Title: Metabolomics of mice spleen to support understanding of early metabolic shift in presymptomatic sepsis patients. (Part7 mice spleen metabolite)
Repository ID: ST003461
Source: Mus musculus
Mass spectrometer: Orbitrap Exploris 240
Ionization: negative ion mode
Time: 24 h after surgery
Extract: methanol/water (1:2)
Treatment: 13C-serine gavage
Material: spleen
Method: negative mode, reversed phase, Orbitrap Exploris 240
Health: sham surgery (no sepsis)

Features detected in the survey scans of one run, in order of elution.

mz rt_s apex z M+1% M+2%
384.175 417 1.5e5 - - -
333.178 417 8.7e4 - - -
378.203 417 6.9e4 - - -
202.109 418 1.2e5 - - -
514.326 418 8.1e4 - - -
527.270 419 3.6e5 1 27 -
792.364 419 3.2e5 2 99 -
449.254 419 1.5e5 - - -
476.273 419 1.3e5 - - -
390.019 419 8.9e4 - - -
459.283 419 8.7e4 - - -
359.089 419 7.5e4 - - -
389.162 419 7.2e4 - - -
413.277 419 6.8e4 - - -
588.344 419 2.9e5 - - -
272.162 419 9.4e4 - - -
386.154 419 8.2e4 - - -
143.935 419 7.3e4 - - -
410.227 420 3.2e5 - - -
102.949 420 3.1e5 - - -
171.066 420 2.9e5 - - -
442.165 420 2.2e5 - - -
441.157 420 1.8e5 - - -
478.215 420 1.7e5 - - -
431.128 420 1.5e5 - - -
432.136 420 1.1e5 - - -
471.168 420 1.1e5 - - -
395.151 420 1.0e5 - - -
468.113 420 1.0e5 - - -
488.169 420 1.0e5 - - -
334.177 420 1.0e5 - - -
487.162 420 9.1e4 - - -
556.158 420 8.7e4 - - -
398.160 420 8.4e4 - - -
478.142 420 8.3e4 - - -
509.162 420 6.9e4 - - -
510.152 420 6.8e4 - - -
350.151 421 3.3e5 - - -
401.223 421 1.8e5 - - -
872.956 421 1.2e5 2 108 -
199.043 421 7.6e4 - - -
173.082 421 4.2e5 - - -
244.985 421 3.0e5 - - -
708.316 421 6.2e4 1 55 -
180.989 422 1.2e5 - - -
734.851 422 1.1e5 2 86 -
458.213 422 9.4e4 - - -
376.224 423 1.3e5 1 19 -
274.112 423 1.1e5 - - -
273.146 423 8.9e4 - - -
157.087 423 6.4e4 - - -
101.981 424 6.5e4 - - -
182.989 425 8.4e4 - - -
596.292 425 1.5e5 - - -
356.256 426 2.1e5 1 19 -
230.986 426 1.3e5 - - -
690.276 426 1.3e5 1 37 -
545.295 426 9.2e4 - - -
470.249 426 8.9e4 - - -
518.276 426 7.8e4 - - -
541.284 426 7.5e4 - - -
576.283 426 7.3e4 - - -
255.088 426 6.7e4 - - -
227.093 427 1.8e5 - - -
261.134 427 1.3e5 - - -
271.166 427 1.0e5 - - -
134.865 428 1.3e5 - - -
388.245 428 7.0e4 - - -
253.919 429 1.2e5 - - -
219.863 429 7.0e4 - - -
626.339 430 3.5e5 1 30 -
548.323 430 1.7e5 - - -
571.329 430 1.2e5 - - -
372.214 430 1.1e5 - - -
486.207 430 7.2e4 - - -
211.918 431 4.8e5 - - -
575.342 431 1.6e5 - - -
201.889 431 1.5e5 - - -
376.224 431 1.1e5 - - -
203.886 431 1.1e5 - - -
157.899 431 7.3e4 - - -
127.870 431 4.3e5 - - -
217.866 431 4.2e5 - - -
227.894 431 3.4e5 - - -
167.928 431 2.7e5 - - -
239.092 431 1.9e5 - - -
119.908 431 1.7e5 - - -
207.837 431 1.6e5 - - -
205.840 431 1.5e5 - - -
224.896 431 1.5e5 - - -
142.914 431 1.1e5 - - -
238.875 431 1.1e5 - - -
163.897 431 7.8e4 - - -
233.861 431 7.1e4 - - -
289.934 431 7.1e4 - - -
134.895 431 6.6e4 - - -
137.899 432 3.3e5 - - -
213.915 432 1.5e5 - - -
248.904 432 1.2e5 - - -
169.925 432 8.9e4 - - -
158.908 432 6.9e4 - - -
252.916 432 6.2e4 - - -
91.912 432 6.2e4 - - -
234.924 433 1.5e5 - - -
248.887 433 1.1e5 - - -
133.907 433 7.2e4 - - -
195.874 434 6.0e4 - - -
155.874 435 1.9e5 - - -
193.877 435 1.6e5 - - -
183.005 435 1.3e5 - - -
211.098 435 1.3e5 - - -
157.872 435 1.2e5 - - -
197.890 435 1.1e5 - - -
148.879 435 1.1e5 - - -
159.916 435 9.8e4 - - -
129.867 435 6.4e4 - - -
197.963 435 1.3e5 - - -
146.961 435 8.7e4 - - -
185.082 435 8.1e4 - - -
309.963 436 5.5e5 1 15 12
611.414 436 1.4e5 - - -
249.032 436 7.0e4 - - -
299.935 437 3.3e5 - - -
301.931 437 1.3e5 - - -
339.956 437 4.0e5 1 18 -
223.028 437 2.3e5 - - -
329.927 437 1.7e5 - - -
332.020 437 1.1e5 - - -
125.097 437 9.5e4 - - -
270.020 437 9.2e4 - - -
241.039 437 6.5e4 - - -
209.080 437 6.1e4 - - -
299.096 437 6.0e4 - - -
287.107 438 1.4e5 - - -
123.902 438 1.1e5 - - -
241.119 438 7.4e4 - - -
171.103 439 5.6e5 1 11 -
348.051 439 2.1e5 - - -
338.023 439 1.6e5 - - -
362.031 439 6.5e4 - - -
402.261 440 4.2e5 1 22 -
356.255 440 3.7e5 1 23 -
470.249 440 2.8e5 - - -
392.232 440 3.7e5 1 22 33
419.252 440 1.0e5 - - -
214.145 442 1.3e5 - - -
298.214 443 4.2e5 1 12 -
334.190 443 4.0e5 1 19 31
253.192 443 2.4e5 1 15 -
357.197 443 1.2e5 - - -
371.255 443 6.3e4 - - -
236.096 444 2.4e5 - - -
385.961 444 2.2e5 - - -
688.425 444 1.7e5 1 31 -
255.062 444 9.2e4 - - -
223.028 444 2.9e5 - - -
625.430 444 2.9e5 1 36 -
739.423 444 2.0e5 - - -
671.435 444 1.8e5 - - -
661.407 444 1.5e5 1 38 -
241.039 444 8.1e4 - - -
684.413 444 7.5e4 - - -
514.307 445 3.0e5 - - -
287.198 445 2.2e5 1 17 -
185.082 445 1.2e5 - - -
554.393 446 1.3e5 - - -
210.077 446 6.9e4 - - -
309.101 446 4.2e5 1 13 -
299.027 448 1.9e5 1 21 -
201.113 450 3.2e5 - - -
165.979 450 1.7e5 - - -
168.103 450 6.2e4 - - -
185.118 452 8.0e4 - - -
269.085 452 6.4e4 - - -
188.951 453 9.6e4 - - -
294.065 453 7.0e4 - - -
144.962 453 6.2e4 - - -
228.161 454 2.1e5 - - -
250.976 455 2.6e5 - - -
134.988 455 1.8e5 - - -
152.035 455 8.2e4 - - -
462.878 456 9.5e4 - - -
345.155 456 7.7e4 - - -
309.101 458 3.2e5 1 12 -
221.082 458 7.2e4 - - -
682.402 459 8.8e4 - - -
299.198 460 2.7e5 - - -
413.191 460 6.4e4 - - -
215.129 461 3.4e5 - - -
431.229 461 1.6e5 - - -
329.086 462 9.7e4 - - -
387.099 464 2.3e5 - - -
199.134 464 1.2e5 - - -
405.942 464 1.1e5 - - -
342.101 464 6.8e4 - - -
173.118 464 6.3e4 - - -
426.952 464 6.1e4 - - -
297.047 464 4.1e5 1 16 -
281.027 464 1.5e5 - - -
429.051 464 6.1e4 - - -
